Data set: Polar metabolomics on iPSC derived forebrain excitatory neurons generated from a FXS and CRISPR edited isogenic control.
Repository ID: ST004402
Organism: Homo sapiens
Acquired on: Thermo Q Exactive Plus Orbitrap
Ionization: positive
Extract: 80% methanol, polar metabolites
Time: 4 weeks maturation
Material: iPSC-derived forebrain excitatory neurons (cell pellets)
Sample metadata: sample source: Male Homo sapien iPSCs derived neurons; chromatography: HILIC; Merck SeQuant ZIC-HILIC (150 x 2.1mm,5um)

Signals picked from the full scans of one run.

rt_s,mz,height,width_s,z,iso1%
139,289.162,4.1e6,16,1,10
139,305.136,1.7e6,14,1,14
139,476.306,8.5e5,9,1,21
139,275.146,6.0e5,7,-,-
141,209.138,4.3e7,7,1,9
141,226.165,5.3e6,7,1,11
141,226.180,4.7e6,7,1,13
141,89.060,1.1e6,10,-,-
142,231.120,1.9e6,9,1,11
142,244.191,1.7e6,7,1,12
142,432.280,9.5e5,9,1,21
142,163.112,6.9e5,10,-,-
142,130.086,4.8e5,10,-,-
144,165.031,2.1e6,7,-,-
144,388.254,1.2e6,9,1,14
144,343.295,9.9e5,9,1,27
144,309.148,5.9e5,7,-,-
144,417.154,5.2e5,7,1,20
145,165.112,3.1e6,7,1,8
146,344.228,1.3e6,9,1,12
146,149.096,5.5e5,9,1,12
146,212.164,5.1e5,7,-,-
148,300.201,6.9e5,7,1,14
149,104.107,1.4e7,16,-,-
149,118.086,7.5e6,20,-,-
149,302.196,1.9e6,7,1,14
149,192.159,1.1e6,9,1,8
149,283.175,8.2e5,7,-,-
151,239.149,1.9e6,6,1,10
151,239.139,8.7e5,16,-,-
151,174.149,8.6e5,30,-,-
151,280.154,5.6e5,6,-,-
154,86.097,9.4e6,16,-,-
154,195.123,2.5e6,14,1,8
155,104.107,1.6e7,9,-,-
155,97.076,4.8e5,14,-,-
156,118.086,9.6e6,12,-,-
158,114.092,1.4e7,13,1,7
158,116.071,8.6e5,55,-,-
161,400.101,8.4e6,46,1,15
162,181.026,2.5e6,13,1,6
164,198.053,5.0e5,12,-,-
169,338.145,2.0e6,25,1,15
169,332.331,1.2e6,28,1,23
171,86.097,9.0e6,20,1,6
171,206.104,4.1e6,36,1,10
171,73.077,9.0e5,49,-,-
171,112.087,7.0e5,36,-,-
171,97.076,6.6e5,19,-,-
172,151.096,8.3e5,19,1,8
177,104.107,1.5e7,12,-,-
181,224.114,6.9e6,17,1,10
181,154.072,9.3e5,17,1,5
184,104.107,1.5e7,16,1,6
185,97.076,6.3e5,12,-,-
185,120.102,6.3e5,48,-,-
187,304.300,6.2e5,32,1,24
188,86.097,6.7e6,6,-,-
193,202.180,1.4e6,23,1,13
194,86.097,6.6e6,6,-,-
198,123.055,7.4e6,13,1,6
198,86.097,6.5e6,14,-,-
200,116.071,7.8e5,25,-,-
206,74.097,3.9e6,9,-,-
206,167.093,4.8e5,16,-,-
207,216.123,7.7e5,29,1,12
207,170.118,6.3e5,29,1,13
214,178.123,2.3e7,62,1,12
214,86.097,7.3e6,7,-,-
214,246.170,3.0e6,26,1,13
214,73.077,1.1e6,20,-,-
217,86.097,5.5e6,10,-,-
217,90.092,8.3e5,90,-,-
224,139.050,3.4e6,19,1,6
226,121.040,6.7e6,20,1,7
230,73.077,1.1e6,17,-,-
230,120.102,7.2e5,36,-,-
232,170.081,1.4e7,16,1,9
232,152.071,2.3e6,16,1,9
232,157.170,5.7e5,33,1,12
233,226.118,1.4e6,29,1,13
238,86.097,6.2e6,13,-,-
238,74.097,4.0e6,35,-,-
238,73.077,1.1e6,6,1,4
238,102.092,1.0e6,145,-,-
238,150.055,8.2e5,16,1,8
238,168.065,6.5e5,17,1,11
242,73.077,9.0e5,7,-,-
243,150.112,1.9e6,22,-,-
243,128.954,5.6e5,48,-,-
246,232.154,2.1e7,25,1,12
249,86.097,5.5e6,22,-,-
249,74.097,4.3e6,13,-,-
249,128.954,5.9e5,35,-,-
251,73.077,1.3e6,14,-,-
253,144.102,7.5e5,23,1,9
259,268.104,7.1e5,20,1,11
259,95.061,5.8e5,136,-,-
261,186.112,5.5e5,23,1,12
262,222.116,1.2e6,20,1,12
